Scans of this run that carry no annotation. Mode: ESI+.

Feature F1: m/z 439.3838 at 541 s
158.9607:22 161.8287:20 179.8313:20 207.8340:28 208.0750:28 233.9498:38 248.3110:22 258.8180:27 270.9790:22 298.3100:32 304.8935:26 334.3974:26 336.9861:26 340.7115:23 360.4459:26 377.9724:22 380.6932:39 393.0772:23 393.3318:24 415.2869:22 437.2391:100 437.2950:21

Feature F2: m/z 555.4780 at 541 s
135.0045:48 153.0848:38 184.8940:35 214.0069:44 226.9534:44 227.2025:38 260.8935:41 281.9637:35 286.9535:100 289.9081:32 341.3362:31 352.8995:38 378.8163:32 378.9015:32 401.2386:34 472.7498:41 515.9263:34 530.2718:50 549.9165:40 552.3525:40 553.2535:43 553.4238:66

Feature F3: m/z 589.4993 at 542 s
135.0021:45 200.0983:51 203.1982:71 217.1096:46 255.2321:41 263.1579:51 298.8395:42 314.9960:48 320.9404:44 342.8783:51 359.7359:53 391.2179:48 395.3647:42 414.8002:41 432.9033:41 462.8976:46 463.3017:42 513.4341:47 542.2296:41 542.6885:48 586.8741:97 587.4185:100

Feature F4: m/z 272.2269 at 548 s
96.9979:29 125.0514:19 133.0150:79 134.0166:30 134.0581:15 135.0007:100 136.0662:42 153.0700:41 155.0311:30 171.0390:30 187.0595:34 189.0462:48 197.0641:40 267.1175:33

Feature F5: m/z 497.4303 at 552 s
134.9987:34 158.9655:31 179.1513:27 190.9112:38 213.7710:54 226.9511:100 250.9076:28 274.9998:30 290.9999:30 315.0001:27 352.8655:38 363.9449:33 369.2562:31 396.7227:27 450.2772:33 463.3126:35 494.3648:34 494.8531:71 495.2591:27 495.3432:37 495.4098:29 495.8516:40

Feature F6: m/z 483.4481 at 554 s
148.9156:67 184.8804:41 213.8031:45 218.9608:43 236.9298:43 281.1588:49 283.9250:65 286.9576:46 317.0875:46 337.6511:48 367.8009:51 394.4393:66 396.0851:49 439.9454:51 441.2361:45 441.3113:49 480.1990:45 480.3322:60 481.2670:100 481.3473:84 481.3647:52 481.3825:47

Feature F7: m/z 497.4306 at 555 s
158.9558:19 215.0448:21 226.9501:100 228.9578:19 232.9072:17 256.1010:18 286.0351:19 304.9910:18 362.9351:23 371.9040:23 372.1688:18 379.2854:19 382.9255:20 409.3876:20 415.8227:18 417.7484:27 451.3513:21 454.0356:21 494.2186:22 494.3594:21 495.4239:20 495.8315:20

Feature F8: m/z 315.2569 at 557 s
120.0008:59 122.9220:59 135.0044:70 150.0177:58 165.8711:83 177.0852:45 179.1807:56 200.8636:77 201.9040:53 202.9969:100 211.7886:52 227.0915:72 240.9595:61 245.1134:78 247.0739:83 247.2303:67 253.2047:59 268.2538:62 313.1665:47 313.2018:52 313.2299:58 313.3638:56

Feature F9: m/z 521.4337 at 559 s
152.0331:67 159.9736:62 209.1129:73 221.1516:67 250.8609:78 260.9589:73 270.2853:100 271.9728:78 283.9725:82 321.8756:68 326.0196:83 365.0856:63 371.3518:75 375.2466:60 378.9098:63 403.3466:65 453.1882:65 456.8387:67 479.2672:62 503.3174:68 510.8861:72 519.3635:68

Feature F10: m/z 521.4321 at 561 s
154.1283:64 222.7852:57 226.9539:100 269.9910:50 270.9772:89 296.3237:61 316.0082:61 316.9747:70 320.8631:61 348.9151:73 354.0262:71 355.1391:73 385.8870:79 386.9431:57 454.9267:50 455.3130:68 491.2606:68 499.4097:66 518.3118:70 518.3889:55 519.4723:50 519.8306:50

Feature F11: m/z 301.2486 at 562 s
115.0055:43 129.0236:46 140.9605:52 164.9194:43 165.0191:23 171.0317:56 173.0415:11 174.0898:100 177.0433:67 184.8945:42 187.0641:44 189.0494:46 214.0773:41 229.0334:44 231.0853:50 235.9666:48 252.8729:39 258.0285:43 299.3427:36

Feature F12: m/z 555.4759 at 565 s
122.0962:54 171.0810:49 236.9211:61 259.9401:86 293.0171:74 381.2997:50 407.0157:49 436.2393:46 463.3994:46 467.1639:50 467.3661:47 474.9510:53 511.4035:65 520.8157:50 551.2527:84 552.3538:100 552.3850:58 553.2823:53 553.3572:55 553.3994:65 553.4428:64 553.8864:74

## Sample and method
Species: Homo sapiens
Instrument: maXis
Study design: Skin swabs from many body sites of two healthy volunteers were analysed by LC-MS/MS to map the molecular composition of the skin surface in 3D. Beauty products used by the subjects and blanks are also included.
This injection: material: skin swab; clinical group: healthy; extract: ethanol-water (1:1); method: electrospray ionization (positive), C18 reverse phase, maXis Impact
Study: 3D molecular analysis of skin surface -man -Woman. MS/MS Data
